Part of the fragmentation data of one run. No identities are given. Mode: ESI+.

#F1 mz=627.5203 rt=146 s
{59.0603, 2}
{59.0639, 14}
{59.0674, 2}
{104.1056, 15}
{146.9818, 5}
{506.3550, 3}
{524.3654, 7}
{525.3564, 10}
{543.3582, 3}
{546.3386, 10}
{562.3206, 7}
{565.3032, 7}
{627.5236, 100}

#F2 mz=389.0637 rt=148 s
{116.9680, 29}
{134.9784, 5}
{195.0361, 100}
{371.0533, 21}
{389.0639, 7}

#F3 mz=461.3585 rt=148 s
{59.0629, 100}
{195.0363, 51}
{401.3320, 9}

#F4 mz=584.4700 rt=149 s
{89.0607, 5}
{133.0858, 9}
{177.1120, 5}
{184.0735, 4}
{371.2258, 37}
{508.3640, 3}
{525.3696, 8}
{526.3727, 49}
{567.4430, 7}
{584.4687, 100}

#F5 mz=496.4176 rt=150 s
{89.0614, 11}
{133.0860, 16}
{177.1115, 8}
{184.0738, 10}
{283.1748, 73}
{478.3289, 3}
{479.3912, 18}
{496.4171, 100}

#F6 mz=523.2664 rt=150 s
{59.0641, 15}
{104.1048, 11}
{124.9976, 5}
{184.0614, 3}
{184.0732, 12}
{185.0795, 1}
{195.0298, 2}
{235.1411, 3}
{331.1415, 8}
{403.1921, 8}
{403.2195, 21}
{461.2195, 2}
{463.2084, 13}
{492.2952, 7}
{505.4209, 21}
{506.3669, 8}
{523.2700, 100}

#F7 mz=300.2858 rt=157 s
{79.0565, 3}
{83.0903, 4}
{121.0976, 3}
{130.9396, 6}
{133.0865, 4}
{157.1272, 3}
{180.9822, 3}
{187.0016, 6}
{188.0010, 8}
{195.0344, 3}
{242.1259, 7}
{259.0636, 28}
{265.2523, 3}
{283.1619, 7}
{283.1851, 25}
{283.2456, 16}
{283.3026, 9}
{300.2891, 100}

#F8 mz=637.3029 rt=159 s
{337.0235, 11}
{393.0851, 12}
{469.1157, 7}
{525.1780, 33}
{581.2391, 91}
{637.3004, 100}

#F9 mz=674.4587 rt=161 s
{219.1747, 3}
{267.1224, 30}
{323.1862, 45}
{379.2425, 4}
{415.1729, 26}
{433.1843, 27}
{471.2359, 29}
{489.2453, 39}
{527.2991, 48}
{545.3069, 77}
{583.3611, 9}
{601.3691, 40}
{637.3077, 3}
{639.4188, 6}
{657.4331, 15}
{674.4578, 100}

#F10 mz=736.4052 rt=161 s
{83.0873, 1}
{100.1130, 11}
{637.2986, 1}
{734.0474, 1}
{736.4053, 100}

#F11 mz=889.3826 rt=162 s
{59.0630, 8}
{195.0360, 30}
{253.0881, 100}
{695.3514, 29}
{889.3871, 24}

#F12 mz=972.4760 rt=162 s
{581.2400, 21}
{637.3002, 100}
{638.3078, 7}
{654.3275, 36}
{972.4763, 18}

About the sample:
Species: Homo sapiens
Method: positive mode QTOF
Material: fasted plasma
Clinical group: bipolar disorder
Title: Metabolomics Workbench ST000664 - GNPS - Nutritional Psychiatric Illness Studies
